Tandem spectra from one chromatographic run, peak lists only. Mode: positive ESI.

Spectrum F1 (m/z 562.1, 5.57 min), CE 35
> (424.4,765)
> (445.5,999)
> (466.1,498)
> (474.9,986)
> (489.8,442)
> (503.0,866)
> (512.9,532)
> (520.8,988)
> (541.9,945)
> (545.0,707)

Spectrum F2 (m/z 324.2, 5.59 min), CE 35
> (212.2,24)
> (268.2,999)

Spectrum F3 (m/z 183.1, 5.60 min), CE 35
> (68.9,22)
> (129.0,75)
> (141.9,540)
> (146.9,479)
> (164.9,999)

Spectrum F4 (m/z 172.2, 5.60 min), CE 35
> (71.2,21)
> (89.2,34)
> (113.0,124)
> (125.9,43)
> (129.7,22)
> (130.9,999)
> (148.7,29)
> (151.3,119)
> (153.9,431)
> (160.0,60)

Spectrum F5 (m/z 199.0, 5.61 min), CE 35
> (83.0,294)
> (96.9,196)
> (99.9,129)
> (107.0,177)
> (110.8,246)
> (114.0,170)
> (139.0,228)
> (155.1,208)
> (157.9,999)
> (181.0,681)

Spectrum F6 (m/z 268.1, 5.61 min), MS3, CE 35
> (212.1,999)
> (252.1,71)

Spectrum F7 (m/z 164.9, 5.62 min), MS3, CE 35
> (128.9,189)
> (147.0,999)

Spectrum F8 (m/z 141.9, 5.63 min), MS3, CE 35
> (97.8,999)
> (114.0,49)

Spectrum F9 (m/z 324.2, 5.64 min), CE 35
> (212.2,23)
> (268.1,999)

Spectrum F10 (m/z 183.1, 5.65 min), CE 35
> (129.0,102)
> (141.9,571)
> (146.9,527)
> (165.0,999)

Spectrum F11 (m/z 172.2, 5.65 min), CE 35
> (111.6,31)
> (112.9,75)
> (125.8,40)
> (130.9,999)
> (144.3,69)
> (148.8,46)
> (151.6,46)
> (153.8,164)
> (155.1,75)
> (162.8,35)

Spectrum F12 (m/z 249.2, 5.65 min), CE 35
> (100.8,42)
> (114.9,218)
> (116.9,60)
> (133.0,58)
> (173.0,999)
> (174.9,89)
> (191.0,35)
> (203.0,71)
> (220.9,75)
> (231.0,128)

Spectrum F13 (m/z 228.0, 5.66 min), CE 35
> (186.9,999)
> (210.2,45)

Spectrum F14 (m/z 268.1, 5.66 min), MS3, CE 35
> (212.1,999)
> (252.1,64)

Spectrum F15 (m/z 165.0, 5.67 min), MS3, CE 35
> (128.9,202)
> (146.9,999)

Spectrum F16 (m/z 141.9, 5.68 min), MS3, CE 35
> (97.9,999)
> (113.8,95)

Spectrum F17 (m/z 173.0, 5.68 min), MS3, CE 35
> (58.7,35)
> (101.0,22)
> (114.6,103)
> (116.9,999)
> (130.8,197)

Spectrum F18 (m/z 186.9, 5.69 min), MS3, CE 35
> (96.9,155)
> (101.9,45)
> (114.9,446)
> (120.7,27)
> (124.9,452)
> (142.8,545)
> (145.9,999)
> (158.8,66)
> (163.9,114)

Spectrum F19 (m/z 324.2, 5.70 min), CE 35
> (212.0,33)
> (268.1,999)

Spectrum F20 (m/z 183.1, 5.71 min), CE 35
> (129.0,108)
> (141.9,615)
> (146.8,490)
> (164.9,999)

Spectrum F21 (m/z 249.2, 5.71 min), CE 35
> (100.7,78)
> (114.7,337)
> (117.0,98)
> (172.4,266)
> (173.0,999)
> (175.0,92)
> (190.8,40)
> (193.0,54)
> (203.0,43)
> (231.0,183)

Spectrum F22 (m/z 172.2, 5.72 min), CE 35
> (59.0,30)
> (88.9,66)
> (94.1,23)
> (113.0,104)
> (126.0,59)
> (130.9,999)
> (136.1,20)
> (153.9,139)
> (155.1,23)

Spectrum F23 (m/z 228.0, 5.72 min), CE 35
> (167.2,21)
> (186.9,999)
> (209.1,20)

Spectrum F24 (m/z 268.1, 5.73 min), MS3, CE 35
> (212.1,999)
> (252.2,34)

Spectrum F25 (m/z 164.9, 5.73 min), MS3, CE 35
> (69.2,21)
> (110.9,23)
> (128.9,178)
> (136.9,97)
> (146.9,999)

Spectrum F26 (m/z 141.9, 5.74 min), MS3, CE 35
> (97.9,999)
> (113.9,51)

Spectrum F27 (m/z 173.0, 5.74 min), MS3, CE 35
> (58.9,393)
> (114.7,331)
> (117.0,999)

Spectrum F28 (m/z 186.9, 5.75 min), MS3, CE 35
> (96.9,68)
> (114.7,338)
> (124.9,449)
> (142.0,71)
> (142.9,382)
> (145.9,999)
> (163.8,74)
> (187.0,31)

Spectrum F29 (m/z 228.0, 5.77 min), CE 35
> (186.9,999)
> (204.9,20)
> (210.3,38)

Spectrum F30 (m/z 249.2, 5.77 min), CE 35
> (114.7,200)
> (116.8,73)
> (172.9,999)
> (174.8,42)
> (203.1,22)
> (221.0,28)
> (231.1,139)
> (234.9,31)

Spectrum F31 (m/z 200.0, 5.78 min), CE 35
> (158.8,999)
> (176.8,42)

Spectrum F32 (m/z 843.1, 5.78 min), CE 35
> (516.9,304)
> (530.3,999)
> (563.9,135)
> (752.2,89)
> (765.2,521)
> (783.6,124)

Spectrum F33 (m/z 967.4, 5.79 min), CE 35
> (493.5,999)

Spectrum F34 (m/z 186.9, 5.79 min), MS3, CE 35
> (96.7,316)
> (101.0,74)
> (114.9,574)
> (124.9,529)
> (128.9,140)
> (140.7,28)
> (142.8,494)
> (145.8,999)
> (163.8,43)

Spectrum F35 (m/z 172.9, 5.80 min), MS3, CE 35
> (115.0,235)
> (116.8,999)

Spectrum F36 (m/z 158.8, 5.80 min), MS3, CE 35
> (96.9,999)
> (112.9,87)
> (114.7,445)
> (117.8,25)

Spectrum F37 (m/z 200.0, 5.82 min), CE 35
> (138.0,30)
> (158.9,999)
> (182.1,27)

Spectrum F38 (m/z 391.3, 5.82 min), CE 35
> (149.0,791)
> (149.9,669)
> (166.9,553)
> (168.1,102)
> (260.6,681)
> (261.3,262)
> (278.6,285)
> (279.7,999)
> (345.9,375)
> (378.2,274)

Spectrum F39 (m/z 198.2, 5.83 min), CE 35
> (70.9,223)
> (83.0,574)
> (96.9,381)
> (107.1,406)
> (111.1,307)
> (125.1,270)
> (138.9,306)
> (156.9,999)
> (170.0,254)
> (180.2,223)

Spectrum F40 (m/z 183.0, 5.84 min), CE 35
> (129.0,108)
> (141.8,762)
> (146.9,425)
> (159.7,27)
> (164.9,999)

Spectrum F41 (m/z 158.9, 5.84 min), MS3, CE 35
> (96.9,999)
> (112.8,69)
> (114.9,595)
> (129.1,102)
> (131.0,54)
> (140.9,60)

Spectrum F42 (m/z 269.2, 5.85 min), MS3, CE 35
> (212.1,306)
> (213.1,999)
> (253.3,88)

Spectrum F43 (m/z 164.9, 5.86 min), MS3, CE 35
> (129.0,163)
> (146.9,999)

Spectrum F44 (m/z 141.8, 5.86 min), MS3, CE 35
> (97.9,999)
> (113.9,95)

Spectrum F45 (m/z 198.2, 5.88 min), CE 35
> (68.9,223)
> (81.0,262)
> (82.8,837)
> (94.3,165)
> (95.0,420)
> (96.5,250)
> (97.1,253)
> (111.0,468)
> (156.8,553)
> (180.0,999)

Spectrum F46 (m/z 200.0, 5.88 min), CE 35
> (158.9,999)
> (182.1,45)

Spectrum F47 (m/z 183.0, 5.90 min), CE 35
> (128.9,90)
> (141.9,714)
> (146.8,480)
> (164.9,999)

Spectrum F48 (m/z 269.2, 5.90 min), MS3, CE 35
> (212.1,296)
> (213.1,999)
> (253.2,102)

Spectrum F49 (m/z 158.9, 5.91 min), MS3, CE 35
> (96.9,999)
> (113.1,24)
> (114.9,415)
> (117.7,68)
> (128.8,172)

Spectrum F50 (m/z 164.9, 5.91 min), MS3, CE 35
> (83.0,43)
> (111.1,23)
> (120.2,55)
> (129.0,329)
> (136.9,69)
> (147.0,999)

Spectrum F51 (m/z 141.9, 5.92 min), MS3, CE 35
> (97.9,999)
> (113.9,88)

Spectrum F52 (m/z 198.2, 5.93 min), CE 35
> (81.0,422)
> (93.0,256)
> (97.0,391)
> (107.1,582)
> (110.9,539)
> (121.2,714)
> (125.3,278)
> (156.9,999)
> (180.0,688)
> (181.2,343)

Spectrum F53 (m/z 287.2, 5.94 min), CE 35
> (145.1,286)
> (199.1,405)
> (223.0,677)
> (225.1,773)
> (231.0,332)
> (246.0,621)
> (246.9,180)
> (251.2,539)
> (269.3,999)
> (287.1,259)

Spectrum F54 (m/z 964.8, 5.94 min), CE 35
> (733.9,434)
> (901.7,376)
> (928.8,72)
> (946.5,85)
> (947.2,70)
> (958.0,999)

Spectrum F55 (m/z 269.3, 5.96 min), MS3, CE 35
> (175.3,21)
> (209.0,25)
> (212.2,244)
> (213.1,999)
> (253.3,96)

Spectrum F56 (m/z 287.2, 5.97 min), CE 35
> (125.2,239)
> (199.4,376)
> (223.2,310)
> (224.3,441)
> (227.1,323)
> (229.0,369)
> (245.9,999)
> (263.8,838)
> (269.1,875)
> (270.1,525)

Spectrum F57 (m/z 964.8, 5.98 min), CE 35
> (493.5,246)
> (900.0,264)
> (921.5,999)

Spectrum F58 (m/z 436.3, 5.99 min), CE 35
> (149.0,55)
> (260.3,45)
> (354.9,42)
> (368.3,26)
> (390.6,306)
> (391.3,999)
> (417.8,54)
> (419.1,26)
> (421.3,32)

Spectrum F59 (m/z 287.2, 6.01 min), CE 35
> (124.9,233)
> (143.2,165)
> (171.2,215)
> (174.9,228)
> (198.9,831)
> (223.0,373)
> (225.2,343)
> (245.7,999)
> (269.1,499)
> (270.3,254)

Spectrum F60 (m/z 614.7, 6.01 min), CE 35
> (536.6,334)
> (614.6,999)

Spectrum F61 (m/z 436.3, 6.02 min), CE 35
> (260.9,156)
> (279.3,28)
> (374.4,39)
> (391.3,999)
> (417.5,45)
> (418.4,235)

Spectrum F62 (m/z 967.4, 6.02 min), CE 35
> (679.7,999)
> (794.1,585)
> (884.6,330)

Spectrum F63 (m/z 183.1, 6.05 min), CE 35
> (129.0,103)
> (141.8,584)
> (146.3,65)
> (147.0,491)
> (165.0,999)

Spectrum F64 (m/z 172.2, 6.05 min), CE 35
> (59.7,31)
> (128.9,36)
> (130.1,112)
> (130.8,999)
> (141.7,35)
> (148.9,96)
> (151.1,45)
> (154.0,117)
> (160.5,33)
> (162.1,31)

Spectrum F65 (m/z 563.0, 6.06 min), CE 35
> (208.5,254)
> (401.1,521)
> (426.8,999)
> (473.7,107)
> (480.8,371)
> (482.8,124)
> (483.6,166)
> (521.9,318)
> (527.5,458)
> (562.7,476)

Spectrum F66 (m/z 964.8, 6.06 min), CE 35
> (336.0,999)

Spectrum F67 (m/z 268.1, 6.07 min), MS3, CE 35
> (212.1,999)
> (252.1,63)

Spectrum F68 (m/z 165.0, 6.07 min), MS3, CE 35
> (128.9,281)
> (146.9,999)

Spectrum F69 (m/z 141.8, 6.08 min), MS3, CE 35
> (51.5,44)
> (97.8,999)
> (113.8,25)

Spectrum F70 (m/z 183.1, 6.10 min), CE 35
> (128.9,100)
> (141.9,744)
> (146.9,484)
> (159.8,21)
> (165.0,999)

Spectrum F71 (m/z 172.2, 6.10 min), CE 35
> (89.0,58)
> (112.9,55)
> (116.0,26)
> (125.7,121)
> (130.3,227)
> (130.9,999)
> (141.2,33)
> (148.8,81)
> (154.0,230)
> (155.1,48)

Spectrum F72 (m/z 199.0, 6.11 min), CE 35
> (95.1,232)
> (97.0,445)
> (98.0,180)
> (100.0,237)
> (107.0,235)
> (111.0,361)
> (157.9,999)
> (163.2,244)
> (180.5,245)
> (181.2,422)

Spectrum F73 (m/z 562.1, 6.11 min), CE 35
> (369.3,320)
> (399.7,556)
> (500.7,644)
> (503.2,999)
> (505.3,610)
> (512.8,149)
> (519.8,139)
> (526.0,736)
> (543.8,377)
> (544.4,441)

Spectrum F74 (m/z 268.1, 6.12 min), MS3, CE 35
> (212.2,999)
> (252.1,69)

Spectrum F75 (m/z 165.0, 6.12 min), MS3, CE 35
> (83.6,32)
> (87.0,21)
> (110.9,47)
> (128.9,377)
> (146.9,999)

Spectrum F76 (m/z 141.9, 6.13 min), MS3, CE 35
> (97.9,999)
> (113.9,66)

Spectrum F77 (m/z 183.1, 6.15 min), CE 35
> (128.9,92)
> (141.8,601)
> (146.8,474)
> (164.9,999)

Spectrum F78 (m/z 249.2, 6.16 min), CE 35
> (100.9,60)
> (114.8,248)
> (116.9,70)
> (172.9,999)
> (175.0,76)
> (202.8,74)
> (220.8,37)
> (230.9,102)
> (239.9,32)
> (246.2,36)

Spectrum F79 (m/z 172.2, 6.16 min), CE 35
> (113.0,66)
> (113.9,23)
> (126.0,59)
> (130.8,999)
> (136.1,23)
> (144.0,36)
> (151.3,92)
> (152.1,27)
> (153.8,67)
> (157.7,49)

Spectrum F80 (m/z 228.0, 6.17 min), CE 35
> (185.2,24)
> (186.9,999)
> (210.1,21)

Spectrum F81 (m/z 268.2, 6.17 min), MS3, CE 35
> (212.0,999)
> (252.1,60)

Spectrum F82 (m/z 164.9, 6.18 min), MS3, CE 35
> (129.0,190)
> (146.9,999)

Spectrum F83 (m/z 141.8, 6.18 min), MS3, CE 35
> (97.8,999)
> (113.9,31)

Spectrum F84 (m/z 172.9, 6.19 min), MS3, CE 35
> (104.9,419)
> (116.8,999)

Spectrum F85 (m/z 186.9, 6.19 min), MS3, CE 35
> (96.8,92)
> (114.9,325)
> (124.9,310)
> (142.9,217)
> (145.9,999)
> (163.7,183)

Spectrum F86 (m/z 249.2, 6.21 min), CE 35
> (100.9,37)
> (114.9,340)
> (116.8,73)
> (132.8,46)
> (173.0,999)
> (174.9,86)
> (191.1,42)
> (193.1,30)
> (202.8,68)
> (231.1,86)

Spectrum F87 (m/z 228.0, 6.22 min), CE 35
> (186.9,999)
> (210.1,49)

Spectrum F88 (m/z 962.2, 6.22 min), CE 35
> (346.9,378)
> (455.7,999)
> (865.7,811)

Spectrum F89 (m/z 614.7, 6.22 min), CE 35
> (164.4,999)
> (579.0,509)

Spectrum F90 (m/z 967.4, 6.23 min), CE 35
> (868.8,999)
> (923.7,168)
> (948.9,237)

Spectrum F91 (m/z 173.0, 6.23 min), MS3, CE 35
> (58.9,999)
> (114.7,441)
> (116.9,608)

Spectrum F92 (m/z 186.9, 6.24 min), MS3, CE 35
> (96.9,26)
> (114.8,135)
> (124.9,388)
> (142.9,463)
> (145.8,999)

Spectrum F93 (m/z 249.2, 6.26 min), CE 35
> (100.8,49)
> (114.7,239)
> (117.0,119)
> (173.0,999)
> (175.0,96)
> (190.8,22)
> (203.1,45)
> (221.0,39)
> (231.1,117)
> (237.2,22)

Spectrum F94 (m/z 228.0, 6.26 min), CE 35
> (186.9,999)
> (207.1,31)

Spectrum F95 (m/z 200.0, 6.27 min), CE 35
> (83.1,21)
> (121.9,24)
> (158.8,999)
> (182.3,42)

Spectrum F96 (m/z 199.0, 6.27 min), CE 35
> (78.9,211)
> (80.9,139)
> (83.0,277)
> (96.9,243)
> (107.0,148)
> (135.0,153)
> (155.0,204)
> (157.8,999)
> (163.0,233)
> (181.2,645)

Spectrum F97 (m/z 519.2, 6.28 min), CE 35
> (281.2,231)
> (350.8,402)
> (408.8,343)
> (436.8,140)
> (445.8,119)
> (470.3,133)
> (474.9,698)
> (501.2,125)
> (502.0,999)
> (503.0,895)

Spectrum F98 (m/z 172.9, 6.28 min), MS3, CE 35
> (58.6,999)
> (98.2,117)
> (115.1,364)
> (116.0,251)
> (117.0,539)

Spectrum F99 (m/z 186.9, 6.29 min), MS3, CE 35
> (96.9,93)
> (113.9,24)
> (114.9,311)
> (124.9,357)
> (130.8,47)
> (132.3,35)
> (142.9,412)
> (145.9,999)
> (163.7,77)

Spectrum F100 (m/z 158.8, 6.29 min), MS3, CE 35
> (96.8,999)
> (100.6,20)
> (114.9,293)
> (131.1,26)

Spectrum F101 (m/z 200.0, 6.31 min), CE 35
> (96.1,21)
> (111.1,37)
> (158.9,999)
> (176.9,21)

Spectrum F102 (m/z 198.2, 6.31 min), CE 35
> (80.9,477)
> (83.0,651)
> (93.1,448)
> (97.0,924)
> (99.9,316)
> (111.0,517)
> (113.9,314)
> (121.1,329)
> (156.9,999)
> (180.0,667)

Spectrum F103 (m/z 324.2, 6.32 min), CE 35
> (212.0,23)
> (268.2,238)
> (269.2,999)
> (307.1,20)

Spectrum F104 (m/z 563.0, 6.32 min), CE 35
> (328.0,163)
> (475.2,242)
> (521.7,46)
> (526.8,176)
> (544.7,462)
> (546.2,999)

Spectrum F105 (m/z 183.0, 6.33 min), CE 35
> (128.9,105)
> (141.8,640)
> (146.9,555)
> (159.7,22)
> (164.9,999)

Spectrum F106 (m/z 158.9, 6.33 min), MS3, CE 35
> (96.9,999)
> (114.9,217)
> (150.9,44)

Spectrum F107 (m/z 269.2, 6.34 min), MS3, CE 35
> (212.0,403)
> (213.1,999)
> (253.2,93)

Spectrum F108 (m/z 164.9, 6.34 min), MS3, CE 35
> (84.8,22)
> (86.8,29)
> (88.5,29)
> (109.1,33)
> (115.0,66)
> (121.0,32)
> (128.9,350)
> (137.2,31)
> (147.0,999)

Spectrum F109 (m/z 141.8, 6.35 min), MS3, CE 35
> (97.8,999)
> (113.9,28)

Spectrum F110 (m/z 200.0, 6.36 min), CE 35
> (158.9,999)
> (182.0,61)
> (182.8,25)

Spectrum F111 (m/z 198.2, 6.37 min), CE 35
> (80.9,247)
> (82.9,579)
> (95.1,317)
> (96.9,823)
> (99.7,318)
> (106.9,572)
> (121.1,286)
> (156.9,999)
> (162.5,247)
> (180.0,702)

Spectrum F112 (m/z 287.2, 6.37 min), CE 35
> (156.8,192)
> (175.0,194)
> (198.9,636)
> (213.3,242)
> (225.2,491)
> (245.8,343)
> (251.1,565)
> (267.1,248)
> (269.2,999)
> (278.0,249)

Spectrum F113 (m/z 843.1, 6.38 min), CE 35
> (714.6,388)
> (743.9,331)
> (798.5,103)
> (825.2,999)

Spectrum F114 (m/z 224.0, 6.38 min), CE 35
> (139.3,40)
> (163.7,29)
> (178.0,64)
> (183.0,999)
> (194.2,33)
> (196.3,57)
> (200.9,83)
> (206.0,51)
> (207.2,492)
> (208.0,110)

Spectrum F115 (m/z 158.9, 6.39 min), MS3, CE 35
> (96.8,999)
> (114.8,430)

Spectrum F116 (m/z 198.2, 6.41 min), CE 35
> (69.0,289)
> (82.9,601)
> (94.9,632)
> (97.0,999)
> (106.9,307)
> (111.0,249)
> (121.0,390)
> (127.9,232)
> (157.0,817)
> (180.2,590)

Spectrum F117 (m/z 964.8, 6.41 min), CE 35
> (451.9,775)
> (481.6,622)
> (570.0,478)
> (876.7,999)

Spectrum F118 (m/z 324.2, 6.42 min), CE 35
> (213.1,27)
> (268.3,228)
> (269.2,999)
> (307.1,29)

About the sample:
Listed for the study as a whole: food metagenome, blank sample
MS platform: LTQ-FT (Thermo Fisher Scientific)
Run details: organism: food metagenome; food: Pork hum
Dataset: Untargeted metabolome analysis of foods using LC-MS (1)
